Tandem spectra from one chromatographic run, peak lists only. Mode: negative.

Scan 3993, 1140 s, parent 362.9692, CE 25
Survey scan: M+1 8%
118.9924 13
168.9893 43
202.0444 5
202.0499 8
202.0788 100
202.1011 11
318.9796 33

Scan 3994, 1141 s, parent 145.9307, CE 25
83.0500 45
100.9334 100
101.0605 45
108.9107 26
127.8753 26
129.0870 25
132.0667 25

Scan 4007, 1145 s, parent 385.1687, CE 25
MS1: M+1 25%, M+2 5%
96.9598 13
202.0505 7
202.0788 100
202.1010 10
202.1075 5
385.1695 27

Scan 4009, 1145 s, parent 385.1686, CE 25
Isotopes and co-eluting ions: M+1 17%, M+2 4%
96.9597 7
202.0500 9
202.0788 100
202.1012 12
385.1695 33

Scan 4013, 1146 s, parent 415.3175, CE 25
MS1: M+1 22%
202.0788 100
202.1010 10

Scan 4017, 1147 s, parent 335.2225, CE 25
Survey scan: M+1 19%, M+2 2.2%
127.0762 4
149.1335 7
202.0450 5
202.0496 7
202.0788 100
202.1011 11
202.1073 4
235.1340 5
317.2126 6
335.2231 30

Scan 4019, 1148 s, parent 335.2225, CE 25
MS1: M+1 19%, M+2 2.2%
149.1334 5
202.0500 7
202.0788 100
202.1012 11
202.1073 5
202.8883 5
335.2231 14

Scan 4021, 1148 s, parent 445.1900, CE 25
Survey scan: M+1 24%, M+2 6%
202.0499 8
202.0788 100
202.1012 10
202.8875 5
445.1911 26

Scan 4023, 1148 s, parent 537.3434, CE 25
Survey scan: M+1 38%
202.0443 4
202.0500 8
202.0788 100
202.1012 9
537.3433 94

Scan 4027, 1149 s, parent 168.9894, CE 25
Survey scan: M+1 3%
59.0134 2
70.9170 2
82.9574 2
103.9770 3
107.9625 3
119.9938 2
162.0305 3
168.9894 100

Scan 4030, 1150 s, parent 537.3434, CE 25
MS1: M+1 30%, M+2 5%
202.0437 7
202.0788 100
202.1012 9
202.1077 6

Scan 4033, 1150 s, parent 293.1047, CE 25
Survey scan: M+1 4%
202.0504 6
202.0788 100
202.1011 9
202.1074 5
293.1049 5

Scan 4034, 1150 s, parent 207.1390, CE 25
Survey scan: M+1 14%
202.0788 100
202.1011 9
202.1074 5
202.8890 4
207.1390 28

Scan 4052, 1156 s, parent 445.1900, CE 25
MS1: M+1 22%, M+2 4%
202.0434 6
202.0788 100
202.1012 10
202.1075 4
445.1913 13

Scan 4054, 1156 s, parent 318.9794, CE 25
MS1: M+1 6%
118.9923 41
168.9893 100
202.0788 63
202.1012 7
318.9798 90

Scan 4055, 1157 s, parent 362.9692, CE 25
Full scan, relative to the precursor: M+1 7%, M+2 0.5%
118.9923 14
168.9893 40
202.0788 100
202.1011 11
202.1077 5
318.9797 38

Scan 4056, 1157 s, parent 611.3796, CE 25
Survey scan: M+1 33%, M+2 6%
202.0501 8
202.0788 100
202.1010 9
611.3793 35

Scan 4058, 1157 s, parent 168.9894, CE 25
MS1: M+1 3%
54.3684 2
54.6362 2
61.4784 2
82.2770 2
130.4434 2
139.6611 2
151.4878 2
168.9893 100

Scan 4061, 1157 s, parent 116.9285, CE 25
73.0291 19
99.9255 54
116.9282 100

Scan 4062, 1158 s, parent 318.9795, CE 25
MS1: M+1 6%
118.9923 39
168.9893 91
169.9926 4
202.0788 100
202.1012 10
202.1075 7
318.9798 57

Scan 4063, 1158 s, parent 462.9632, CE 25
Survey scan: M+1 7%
202.0499 8
202.0788 100
202.1010 9

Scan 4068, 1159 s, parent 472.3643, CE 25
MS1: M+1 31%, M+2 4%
202.0788 100
202.1012 11
202.1074 4
283.2646 26

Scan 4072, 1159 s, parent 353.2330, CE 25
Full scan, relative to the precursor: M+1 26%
115.0398 4
202.0788 100
202.1010 9
202.1079 4

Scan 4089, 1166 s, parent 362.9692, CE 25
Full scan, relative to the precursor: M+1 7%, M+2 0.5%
118.9924 17
168.9893 52
202.0505 7
202.0788 100
202.1011 8
202.8876 4
318.9796 52

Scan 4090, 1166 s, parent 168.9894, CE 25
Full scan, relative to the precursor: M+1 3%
56.9149 2
85.0378 3
96.9052 2
168.9893 100

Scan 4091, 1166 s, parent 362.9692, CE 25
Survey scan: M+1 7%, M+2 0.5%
118.9923 13
168.9893 39
202.0788 100
202.1008 9
202.1075 5
318.9797 30

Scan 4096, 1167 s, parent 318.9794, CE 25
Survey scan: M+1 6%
118.9923 35
168.9893 100
202.0788 58
202.1012 6
318.9798 65

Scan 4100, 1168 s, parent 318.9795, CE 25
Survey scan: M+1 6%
118.9924 44
168.9894 100
169.9929 6
202.0503 8
202.0788 99
202.1012 9
318.9796 58

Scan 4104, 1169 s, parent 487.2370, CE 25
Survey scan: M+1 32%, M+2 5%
202.0502 8
202.0788 100
202.1011 10
202.1138 4

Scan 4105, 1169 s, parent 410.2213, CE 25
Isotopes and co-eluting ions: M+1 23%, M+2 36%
202.0788 100
202.1011 10
202.1074 5

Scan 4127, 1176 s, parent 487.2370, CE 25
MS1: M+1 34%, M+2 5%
202.0434 5
202.0788 100
202.1011 9
202.1078 5

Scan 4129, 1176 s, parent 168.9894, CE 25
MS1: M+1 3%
53.4359 2
55.3517 3
55.5778 2
56.0340 3
56.1961 3
62.7709 3
66.3911 2
80.7209 3
88.7579 2
108.3628 2
125.2123 2
142.3215 3
168.9893 100

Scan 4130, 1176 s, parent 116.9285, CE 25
73.0291 14
99.9255 47
116.9282 100

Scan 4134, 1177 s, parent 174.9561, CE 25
82.0800 17
87.0080 18
118.9661 45
146.9610 100
150.9366 28
150.9454 21
150.9530 21
157.8921 17

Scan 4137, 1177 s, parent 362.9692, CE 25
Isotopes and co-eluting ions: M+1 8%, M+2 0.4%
118.9923 13
168.9893 39
202.0788 100
202.1012 13
202.1074 7
318.9797 31

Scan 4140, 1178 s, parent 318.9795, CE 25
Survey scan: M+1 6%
118.9923 37
168.9893 100
202.0788 66
202.1009 7
318.9797 79

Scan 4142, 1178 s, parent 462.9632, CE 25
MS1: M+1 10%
202.0500 10
202.0788 100
202.1009 9

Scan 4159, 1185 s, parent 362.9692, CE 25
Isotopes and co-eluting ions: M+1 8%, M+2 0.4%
118.9924 11
168.9893 39
202.0788 100
202.1012 11
202.1075 6
318.9798 34
319.9828 5

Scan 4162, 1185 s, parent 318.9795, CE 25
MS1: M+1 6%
118.9923 40
168.9893 100
202.0788 65
202.1013 8
318.9797 68

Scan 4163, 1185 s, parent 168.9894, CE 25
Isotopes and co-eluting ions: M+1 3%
51.4431 2
92.3111 2
121.6548 2
168.9893 100

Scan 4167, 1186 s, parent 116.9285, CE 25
73.0291 14
99.9255 46
116.9283 100

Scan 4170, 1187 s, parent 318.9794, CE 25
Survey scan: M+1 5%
118.9923 39
168.9893 97
202.0788 100
202.1010 11
202.1075 6
318.9797 59

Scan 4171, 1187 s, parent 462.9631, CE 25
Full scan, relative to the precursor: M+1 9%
202.0788 100
202.1012 10

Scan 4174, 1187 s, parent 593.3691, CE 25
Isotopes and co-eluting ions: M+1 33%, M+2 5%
202.0437 6
202.0788 100
202.1012 8
202.1077 6

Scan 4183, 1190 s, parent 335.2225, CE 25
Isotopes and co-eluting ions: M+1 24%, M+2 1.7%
59.0134 6
129.0555 4
195.1027 7
202.0501 7
202.0788 100
202.1010 9
202.8874 4
335.2230 12

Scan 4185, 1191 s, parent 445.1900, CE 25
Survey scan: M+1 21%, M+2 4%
202.0500 9
202.0788 100
202.1012 9
445.1911 13

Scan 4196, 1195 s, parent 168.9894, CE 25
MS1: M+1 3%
70.0152 2
74.0795 2
121.8364 2
168.9893 100

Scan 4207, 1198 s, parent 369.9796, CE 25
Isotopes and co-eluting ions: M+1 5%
202.0433 6
202.0788 100
202.1012 11
202.1079 5

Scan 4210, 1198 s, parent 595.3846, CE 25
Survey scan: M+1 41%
202.0502 8
202.0788 100
202.1012 10
202.1078 4
595.3845 40

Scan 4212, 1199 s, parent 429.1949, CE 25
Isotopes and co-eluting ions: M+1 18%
202.0504 7
202.0788 100
202.1012 10
429.1960 15

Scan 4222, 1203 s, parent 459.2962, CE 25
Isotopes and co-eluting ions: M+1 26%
202.0501 7
202.0788 100
202.1012 10
459.2978 11

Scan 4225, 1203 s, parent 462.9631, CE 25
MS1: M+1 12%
202.0445 4
202.0498 7
202.0788 100
202.1012 10

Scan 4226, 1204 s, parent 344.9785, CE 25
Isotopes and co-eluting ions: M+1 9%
202.0501 7
202.0788 100
202.1011 10

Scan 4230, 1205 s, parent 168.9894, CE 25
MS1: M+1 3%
70.5392 2
72.8026 2
74.2982 2
75.1852 2
82.5210 2
86.5636 2
92.3833 2
98.2340 2
98.4697 2
105.1828 2
120.4539 2
130.7358 2
136.5281 2
161.3236 2
168.9893 100

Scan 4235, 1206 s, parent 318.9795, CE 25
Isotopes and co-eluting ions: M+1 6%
118.9923 38
168.9893 100
202.0788 63
202.1009 7
318.9798 71

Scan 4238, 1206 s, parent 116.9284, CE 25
73.0290 13
99.9255 47
116.9282 100

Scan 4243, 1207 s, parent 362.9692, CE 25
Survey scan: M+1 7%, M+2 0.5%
118.9924 15
168.9894 47
202.0433 6
202.0788 100
202.1011 11
202.1076 6
318.9795 42
319.9827 4

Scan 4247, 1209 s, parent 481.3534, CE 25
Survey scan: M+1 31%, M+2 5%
202.0502 7
202.0788 100
202.1012 10
202.1079 4

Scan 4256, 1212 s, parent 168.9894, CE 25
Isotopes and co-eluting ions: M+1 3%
51.1455 2
52.6769 2
55.9255 2
58.5089 2
69.0300 1
137.6980 2
148.6912 2
168.9893 100

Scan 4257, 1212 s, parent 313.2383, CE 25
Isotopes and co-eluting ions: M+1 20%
202.0442 5
202.0788 100
202.1009 9
202.1075 5
313.2388 16

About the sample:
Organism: Homo sapiens
Instrument: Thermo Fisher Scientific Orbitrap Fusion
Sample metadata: material: infant stool; clinical group: maternal vitamin D sufficient (25-D >45 ng/mL); extract: methanol; sample source: Infant Stool MS Ionization; chromatography: Reversed phase; Phenomenex Luna C18 (100 mm x 1 mm, 3-micron, 100 angstrom Pore); vitamin d status: High
Data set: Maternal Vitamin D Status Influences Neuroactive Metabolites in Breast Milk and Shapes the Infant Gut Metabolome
